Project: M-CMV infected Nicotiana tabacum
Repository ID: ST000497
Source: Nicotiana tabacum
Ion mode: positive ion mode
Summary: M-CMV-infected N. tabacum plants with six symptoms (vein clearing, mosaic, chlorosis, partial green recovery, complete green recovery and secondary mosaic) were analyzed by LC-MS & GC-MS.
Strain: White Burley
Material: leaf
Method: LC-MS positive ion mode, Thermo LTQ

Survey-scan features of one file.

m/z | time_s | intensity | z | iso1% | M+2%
143.1 | 158 | 2.1e4 | - | - | -
450.2 | 158 | 1.6e4 | - | - | -
140.1 | 158 | 1.1e4 | - | - | -
291.1 | 158 | 5.9e4 | - | - | -
358.5 | 158 | 4.7e4 | - | - | -
284.1 | 158 | 3.9e4 | - | - | -
401.3 | 158 | 2.0e4 | 1 | 39 | -
387.3 | 158 | 1.8e4 | - | - | -
436.4 | 158 | 1.5e4 | - | - | -
337.1 | 158 | 1.4e4 | - | - | -
338.4 | 158 | 1.3e4 | - | - | -
388.3 | 158 | 1.3e4 | - | - | -
190.2 | 159 | 6.3e4 | - | - | -
299.9 | 159 | 3.7e4 | - | - | -
365.3 | 159 | 2.0e4 | - | - | -
427.1 | 159 | 1.7e4 | - | - | -
299.1 | 159 | 1.5e4 | - | - | -
428.3 | 159 | 1.4e4 | - | - | -
286.3 | 159 | 1.4e4 | - | - | -
275.3 | 159 | 1.3e4 | - | - | -
437.7 | 159 | 1.3e4 | - | - | -
429.2 | 159 | 1.2e4 | - | - | -
167.2 | 159 | 4.0e4 | - | - | -
352.3 | 159 | 3.0e4 | - | - | -
389.3 | 159 | 2.7e4 | - | - | -
406.3 | 159 | 2.6e4 | 1 | 41 | -
573.9 | 159 | 2.1e4 | - | - | -
328.5 | 159 | 1.7e4 | - | - | -
573.0 | 159 | 1.7e4 | - | - | -
443.1 | 159 | 1.6e4 | - | - | -
579.3 | 159 | 1.6e4 | - | - | -
559.1 | 159 | 1.6e4 | - | - | -
345.3 | 159 | 1.6e4 | - | - | -
336.3 | 159 | 1.3e4 | - | - | -
344.2 | 159 | 1.3e4 | - | - | -
259.2 | 159 | 1.3e4 | - | - | -
581.0 | 159 | 1.2e4 | - | - | -
576.2 | 159 | 1.2e4 | - | - | -
313.3 | 159 | 1.1e4 | - | - | -
481.4 | 159 | 1.1e4 | - | - | -
376.2 | 159 | 5.2e4 | 1 | 22 | -
434.2 | 159 | 3.0e4 | - | - | -
381.3 | 159 | 2.8e4 | - | - | -
640.3 | 159 | 1.1e4 | - | - | -
439.4 | 160 | 4.5e4 | 1 | 35 | -
413.2 | 160 | 3.1e4 | 1 | 39 | 25
454.2 | 160 | 2.8e4 | 1 | 28 | -
459.4 | 160 | 2.0e4 | - | - | -
385.4 | 160 | 1.6e4 | - | - | -
835.3 | 160 | 1.3e4 | 1 | 38 | -
591.2 | 160 | 5.1e4 | 1 | 40 | 17
258.0 | 160 | 4.2e4 | - | - | -
386.0 | 160 | 3.4e4 | - | - | -
628.4 | 160 | 3.4e4 | 1 | 28 | -
110.1 | 160 | 3.1e4 | - | - | -
363.3 | 160 | 2.9e4 | - | - | -
216.1 | 160 | 2.8e4 | - | - | -
217.0 | 160 | 2.8e4 | - | - | -
609.1 | 160 | 2.7e4 | - | - | -
453.4 | 160 | 2.2e4 | - | - | -
522.6 | 160 | 1.7e4 | - | - | -
577.4 | 160 | 1.6e4 | - | - | -
616.4 | 160 | 1.6e4 | - | - | -
456.4 | 160 | 1.5e4 | - | - | -
346.5 | 160 | 1.2e4 | - | - | -
631.4 | 160 | 1.1e4 | - | - | -
320.1 | 160 | 1.1e4 | - | - | -
433.3 | 160 | 1.1e4 | - | - | -
613.5 | 160 | 1.1e4 | - | - | -
206.1 | 161 | 4.5e4 | - | - | -
499.2 | 161 | 4.4e4 | - | - | -
597.0 | 161 | 2.5e4 | - | - | -
610.2 | 161 | 2.4e4 | 1 | 63 | 26
458.3 | 161 | 2.1e4 | - | - | -
594.2 | 161 | 1.7e4 | - | - | -
485.0 | 161 | 1.2e4 | - | - | -
648.1 | 161 | 1.2e4 | - | - | -
452.5 | 161 | 1.1e4 | - | - | -
740.4 | 161 | 1.1e4 | 1 | 29 | -
480.4 | 161 | 1.1e4 | - | - | -
316.1 | 161 | 1.8e4 | - | - | -
567.5 | 161 | 1.4e4 | - | - | -
150.1 | 162 | 4.5e4 | - | - | -
245.2 | 162 | 2.5e4 | - | - | -
713.6 | 162 | 1.8e4 | - | - | -
318.1 | 162 | 1.7e4 | - | - | -
347.3 | 162 | 5.3e4 | 1 | 38 | 15
357.5 | 162 | 5.3e4 | - | - | -
174.1 | 162 | 3.0e4 | - | - | -
210.1 | 162 | 1.7e4 | - | - | -
334.3 | 162 | 1.5e4 | - | - | -
227.2 | 162 | 1.1e4 | - | - | -
462.3 | 162 | 1.2e4 | - | - | -
295.3 | 163 | 2.5e4 | - | - | -
302.2 | 163 | 2.3e4 | - | - | -
290.3 | 163 | 1.7e4 | - | - | -
156.1 | 163 | 1.5e4 | - | - | -
329.3 | 163 | 1.4e4 | - | - | -
158.2 | 163 | 1.4e4 | - | - | -
507.3 | 163 | 1.3e4 | - | - | -
701.8 | 163 | 1.3e4 | - | - | -
324.3 | 163 | 1.3e4 | 1 | 35 | -
291.2 | 163 | 1.2e4 | - | - | -
465.3 | 164 | 1.6e4 | - | - | -
505.6 | 164 | 1.3e4 | - | - | -
111.1 | 164 | 1.1e4 | - | - | -
460.3 | 164 | 1.8e4 | - | - | -
179.3 | 164 | 1.5e4 | - | - | -
271.2 | 164 | 1.1e4 | - | - | -
195.2 | 165 | 3.0e4 | - | - | -
377.3 | 165 | 3.0e4 | - | - | -
457.3 | 165 | 2.2e4 | - | - | -
423.3 | 165 | 2.0e4 | - | - | -
321.1 | 165 | 1.7e4 | - | - | -
378.4 | 165 | 1.7e4 | - | - | -
716.3 | 165 | 1.3e4 | - | - | -
675.9 | 165 | 5.2e4 | 1 | 30 | -
441.2 | 165 | 2.6e4 | 1 | 34 | -
578.6 | 165 | 1.8e4 | - | - | -
427.6 | 165 | 1.6e4 | - | - | -
470.4 | 165 | 1.6e4 | - | - | -
424.3 | 165 | 1.5e4 | - | - | -
357.2 | 165 | 1.3e4 | - | - | -
225.2 | 165 | 1.1e4 | - | - | -
721.7 | 165 | 1.1e4 | - | - | -
490.4 | 165 | 1.1e4 | - | - | -
484.0 | 165 | 2.6e4 | - | - | -
500.7 | 165 | 1.7e4 | - | - | -
536.2 | 165 | 1.6e4 | - | - | -
482.5 | 166 | 4.9e4 | - | - | -
651.3 | 166 | 3.6e4 | 1 | 57 | -
483.5 | 166 | 2.9e4 | - | - | -
653.2 | 166 | 2.6e4 | - | - | -
445.4 | 166 | 2.4e4 | - | - | -
146.1 | 166 | 2.1e4 | - | - | -
589.3 | 166 | 1.8e4 | - | - | -
665.7 | 166 | 1.5e4 | 1 | 66 | -
327.3 | 166 | 1.4e4 | - | - | -
359.4 | 166 | 1.3e4 | - | - | -
524.5 | 166 | 1.2e4 | - | - | -
603.7 | 166 | 1.1e4 | - | - | -
415.4 | 166 | 1.1e4 | - | - | -
396.4 | 166 | 1.1e4 | - | - | -
515.3 | 166 | 1.1e4 | - | - | -
849.6 | 166 | 6.3e4 | 1 | 65 | -
853.7 | 166 | 5.6e4 | - | - | -
477.0 | 166 | 4.8e4 | - | - | -
654.1 | 166 | 3.0e4 | 1 | 62 | -
283.1 | 166 | 2.8e4 | - | - | -
340.3 | 166 | 2.6e4 | - | - | -
510.2 | 166 | 2.5e4 | 1 | 24 | -
154.1 | 166 | 2.1e4 | - | - | -
619.9 | 166 | 2.0e4 | 1 | 59 | -
472.5 | 166 | 2.0e4 | - | - | -
273.5 | 166 | 1.9e4 | - | - | -
520.1 | 166 | 1.7e4 | - | - | -
339.5 | 166 | 1.7e4 | - | - | -
380.2 | 166 | 1.7e4 | - | - | -
744.5 | 166 | 1.5e4 | - | - | -
474.5 | 166 | 1.5e4 | 1 | 49 | -
345.4 | 166 | 1.4e4 | - | - | -
421.5 | 166 | 1.4e4 | - | - | -
381.4 | 166 | 1.3e4 | - | - | -
469.5 | 166 | 1.3e4 | - | - | -
373.4 | 166 | 1.3e4 | - | - | -
379.4 | 166 | 1.3e4 | - | - | -
482.0 | 166 | 1.2e4 | - | - | -
674.8 | 166 | 1.2e4 | - | - | -
492.3 | 166 | 1.2e4 | - | - | -
660.1 | 166 | 1.1e4 | 1 | 55 | -
479.0 | 167 | 5.2e4 | - | - | -
508.2 | 167 | 4.0e4 | 1 | 46 | -
486.2 | 167 | 3.9e4 | 1 | 48 | -
82.7 | 167 | 3.5e4 | - | - | -
480.0 | 167 | 3.4e4 | - | - | -
274.8 | 167 | 3.2e4 | - | - | -
407.4 | 167 | 3.2e4 | - | - | -
386.1 | 167 | 2.9e4 | - | - | -
284.0 | 167 | 2.6e4 | - | - | -
498.2 | 167 | 2.1e4 | - | - | -
657.9 | 167 | 2.0e4 | - | - | -
285.1 | 167 | 1.9e4 | - | - | -
636.1 | 167 | 1.8e4 | - | - | -
404.2 | 167 | 1.8e4 | - | - | -
416.2 | 167 | 1.8e4 | - | - | -
230.3 | 167 | 1.7e4 | - | - | -
352.3 | 167 | 1.7e4 | - | - | -
425.5 | 167 | 1.7e4 | - | - | -
484.9 | 167 | 1.4e4 | - | - | -
229.0 | 167 | 1.4e4 | - | - | -
259.6 | 167 | 1.4e4 | - | - | -
588.2 | 167 | 1.4e4 | - | - | -
493.3 | 167 | 1.3e4 | - | - | -
382.3 | 167 | 1.2e4 | - | - | -
618.4 | 167 | 1.2e4 | - | - | -
341.4 | 167 | 1.1e4 | - | - | -
517.6 | 167 | 1.1e4 | - | - | -
592.1 | 167 | 1.1e4 | - | - | -
615.3 | 167 | 2.9e4 | 1 | 36 | -
272.3 | 167 | 2.4e4 | - | - | -
435.5 | 167 | 2.4e4 | - | - | -
488.0 | 167 | 2.2e4 | - | - | -
351.0 | 167 | 2.0e4 | - | - | -
389.2 | 167 | 2.0e4 | - | - | -
160.1 | 167 | 2.0e4 | - | - | -
439.4 | 167 | 2.0e4 | - | - | -
464.2 | 167 | 1.9e4 | - | - | -
436.3 | 167 | 1.8e4 | - | - | -
590.1 | 167 | 1.7e4 | 1 | 58 | -
656.3 | 167 | 1.5e4 | - | - | -
362.3 | 167 | 1.5e4 | - | - | -
384.3 | 167 | 1.3e4 | - | - | -
364.3 | 167 | 1.2e4 | - | - | -
419.3 | 167 | 3.0e4 | - | - | -
282.2 | 168 | 4.8e4 | - | - | -
287.1 | 168 | 3.8e4 | - | - | -
575.5 | 168 | 1.2e4 | - | - | -
617.5 | 168 | 1.1e4 | - | - | -
374.2 | 169 | 5.2e4 | 1 | 36 | -
245.2 | 169 | 4.0e4 | - | - | -
379.2 | 169 | 2.5e4 | - | - | -
429.4 | 169 | 2.5e4 | - | - | -
236.2 | 169 | 2.5e4 | - | - | -
358.4 | 169 | 2.2e4 | - | - | -
424.2 | 169 | 2.4e4 | - | - | -
152.1 | 169 | 1.9e4 | - | - | -
92.1 | 169 | 1.6e4 | - | - | -
353.2 | 169 | 1.3e4 | - | - | -
246.2 | 169 | 1.3e4 | - | - | -
496.7 | 169 | 1.1e4 | - | - | -
406.1 | 170 | 6.0e4 | - | - | -
175.2 | 170 | 2.1e4 | - | - | -
194.1 | 170 | 1.5e4 | - | - | -
405.5 | 170 | 1.4e4 | - | - | -
437.2 | 170 | 1.2e4 | - | - | -
312.1 | 170 | 6.1e4 | - | - | -
266.2 | 170 | 3.3e4 | - | - | -
174.1 | 170 | 2.0e4 | - | - | -
297.2 | 170 | 1.2e4 | - | - | -
314.1 | 170 | 1.1e4 | - | - | -
452.4 | 170 | 1.1e4 | - | - | -
340.3 | 171 | 4.9e4 | - | - | -
313.4 | 171 | 2.7e4 | - | - | -
339.3 | 171 | 2.5e4 | - | - | -
317.4 | 171 | 2.4e4 | - | - | -
341.3 | 171 | 1.9e4 | - | - | -
318.3 | 171 | 1.5e4 | - | - | -
685.3 | 171 | 1.1e4 | - | - | -
257.1 | 171 | 6.2e4 | 1 | 22 | -
394.2 | 171 | 1.1e4 | - | - | -
277.3 | 171 | 1.1e4 | - | - | -
251.4 | 171 | 1.6e4 | - | - | -
346.2 | 171 | 1.4e4 | - | - | -
188.1 | 172 | 2.6e4 | - | - | -
256.3 | 172 | 2.5e4 | - | - | -
348.2 | 172 | 1.3e4 | - | - | -
465.4 | 172 | 1.2e4 | - | - | -
116.0 | 172 | 5.1e4 | - | - | -
416.4 | 172 | 3.1e4 | 1 | 31 | 13
501.5 | 172 | 1.7e4 | - | - | -
563.2 | 172 | 1.6e4 | - | - | -
367.4 | 172 | 1.5e4 | - | - | -
438.3 | 172 | 1.2e4 | - | - | -
356.1 | 173 | 1.7e4 | - | - | -
245.2 | 173 | 1.6e4 | - | - | -
521.8 | 173 | 1.4e4 | - | - | -
337.1 | 173 | 1.2e4 | - | - | -
361.3 | 173 | 1.1e4 | - | - | -
519.2 | 173 | 1.1e4 | - | - | -
562.8 | 173 | 5.2e4 | - | - | -
355.3 | 173 | 1.3e4 | - | - | -
195.2 | 174 | 3.9e4 | - | - | -
420.3 | 174 | 3.9e4 | 1 | 24 | -
303.5 | 174 | 2.5e4 | - | - | -
286.3 | 174 | 2.3e4 | - | - | -
178.1 | 174 | 1.9e4 | - | - | -
373.3 | 174 | 1.4e4 | - | - | -
309.3 | 174 | 1.2e4 | - | - | -
419.6 | 174 | 1.2e4 | - | - | -
222.2 | 174 | 2.9e4 | - | - | -
313.7 | 174 | 2.4e4 | - | - | -
425.3 | 174 | 2.2e4 | - | - | -
209.2 | 174 | 1.6e4 | - | - | -
583.6 | 174 | 1.6e4 | - | - | -
395.4 | 174 | 1.4e4 | - | - | -
797.2 | 174 | 1.3e4 | - | - | -
525.5 | 174 | 1.3e4 | - | - | -
503.5 | 174 | 1.2e4 | - | - | -
249.1 | 174 | 1.1e4 | - | - | -
317.2 | 175 | 4.1e4 | - | - | -
592.9 | 175 | 2.2e4 | - | - | -
380.1 | 175 | 1.9e4 | - | - | -
326.1 | 175 | 1.8e4 | - | - | -
789.8 | 175 | 1.7e4 | 1 | 51 | -
311.5 | 175 | 1.7e4 | - | - | -
227.2 | 175 | 1.4e4 | - | - | -
226.2 | 175 | 1.3e4 | - | - | -
332.3 | 175 | 1.3e4 | - | - | -
411.3 | 175 | 1.2e4 | 1 | 34 | -
505.9 | 175 | 2.2e4 | - | - | -
270.2 | 175 | 1.2e4 | - | - | -
391.3 | 175 | 5.1e4 | 1 | 42 | -
579.3 | 175 | 2.6e4 | - | - | -
440.3 | 175 | 2.4e4 | - | - | -
90.1 | 175 | 2.2e4 | - | - | -
239.2 | 175 | 2.0e4 | - | - | -
574.3 | 175 | 1.7e4 | - | - | -
117.0 | 175 | 1.6e4 | - | - | -
281.2 | 175 | 1.5e4 | - | - | -
522.1 | 175 | 1.5e4 | - | - | -
506.4 | 175 | 1.5e4 | - | - | -
491.4 | 175 | 1.4e4 | - | - | -
492.4 | 175 | 1.2e4 | - | - | -
338.3 | 175 | 1.1e4 | - | - | -
276.2 | 175 | 1.1e4 | - | - | -
95.4 | 176 | 5.3e4 | - | - | -
422.4 | 176 | 1.4e4 | - | - | -
461.6 | 176 | 1.3e4 | - | - | -
413.4 | 176 | 1.1e4 | - | - | -
295.4 | 177 | 1.4e4 | - | - | -
404.2 | 177 | 5.4e4 | 1 | 28 | -
403.4 | 177 | 2.3e4 | - | - | -
360.2 | 177 | 1.7e4 | - | - | -
365.3 | 178 | 4.6e4 | 1 | 31 | -
251.2 | 178 | 2.2e4 | - | - | -
212.2 | 178 | 2.1e4 | - | - | -
359.3 | 178 | 1.5e4 | - | - | -
443.2 | 178 | 1.3e4 | - | - | -
214.2 | 178 | 6.1e4 | - | - | -
124.0 | 178 | 4.3e4 | - | - | -
399.4 | 178 | 4.2e4 | 1 | 23 | -
216.2 | 178 | 2.5e4 | - | - | -
482.4 | 178 | 2.1e4 | - | - | -
265.4 | 178 | 1.8e4 | - | - | -
364.3 | 178 | 1.4e4 | - | - | -
541.4 | 178 | 1.2e4 | - | - | -
521.3 | 178 | 1.2e4 | - | - | -
576.3 | 178 | 2.0e4 | - | - | -
588.0 | 178 | 1.5e4 | - | - | -
462.2 | 178 | 1.4e4 | - | - | -
592.0 | 178 | 1.2e4 | - | - | -
521.8 | 179 | 5.7e4 | - | - | -
488.0 | 179 | 5.5e4 | - | - | -
431.3 | 179 | 4.7e4 | 1 | 31 | -
316.9 | 179 | 3.3e4 | - | - | -
590.2 | 179 | 2.1e4 | - | - | -
575.3 | 179 | 2.0e4 | - | - | -
510.6 | 179 | 1.5e4 | - | - | -
542.6 | 179 | 1.5e4 | - | - | -
369.3 | 179 | 1.3e4 | - | - | -
387.4 | 179 | 1.2e4 | - | - | -
276.6 | 179 | 1.2e4 | - | - | -
283.3 | 179 | 1.1e4 | - | - | -
756.3 | 179 | 1.1e4 | - | - | -
791.8 | 179 | 1.1e4 | - | - | -
523.8 | 179 | 5.3e4 | 1 | 46 | -
277.3 | 179 | 2.4e4 | - | - | -
287.0 | 179 | 2.3e4 | - | - | -
375.2 | 179 | 2.3e4 | - | - | -
275.4 | 179 | 2.2e4 | - | - | -
319.1 | 179 | 1.5e4 | - | - | -
783.0 | 179 | 1.2e4 | - | - | -
343.3 | 179 | 1.1e4 | - | - | -
796.0 | 179 | 1.1e4 | - | - | -
576.7 | 179 | 1.1e4 | - | - | -
755.5 | 179 | 1.1e4 | - | - | -
315.3 | 180 | 1.9e4 | - | - | -
572.0 | 180 | 1.6e4 | - | - | -
427.4 | 180 | 1.6e4 | - | - | -
329.3 | 180 | 1.4e4 | - | - | -
580.4 | 180 | 1.4e4 | - | - | -
310.2 | 180 | 1.4e4 | - | - | -
630.1 | 180 | 1.3e4 | - | - | -
508.9 | 180 | 1.3e4 | - | - | -
500.3 | 180 | 1.3e4 | - | - | -
574.0 | 180 | 1.3e4 | - | - | -
635.0 | 180 | 1.3e4 | 1 | 61 | -
511.7 | 180 | 1.2e4 | - | - | -
481.3 | 180 | 1.2e4 | - | - | -
509.6 | 180 | 1.2e4 | - | - | -
532.3 | 180 | 1.2e4 | - | - | -
379.8 | 180 | 1.2e4 | - | - | -
381.5 | 180 | 1.1e4 | - | - | -
786.2 | 180 | 1.1e4 | - | - | -
250.2 | 180 | 1.1e4 | - | - | -
584.0 | 180 | 1.1e4 | - | - | -
504.4 | 180 | 1.9e4 | - | - | -
345.5 | 180 | 1.3e4 | - | - | -
263.2 | 180 | 1.2e4 | - | - | -
325.2 | 180 | 1.1e4 | - | - | -
346.3 | 181 | 2.4e4 | - | - | -
330.1 | 181 | 2.3e4 | - | - | -
206.1 | 181 | 1.5e4 | - | - | -
795.0 | 181 | 1.4e4 | - | - | -
447.3 | 181 | 1.2e4 | - | - | -
469.5 | 181 | 1.1e4 | - | - | -
386.4 | 181 | 1.1e4 | - | - | -
166.1 | 181 | 4.2e4 | - | - | -
188.1 | 181 | 2.3e4 | - | - | -
207.2 | 181 | 2.2e4 | - | - | -
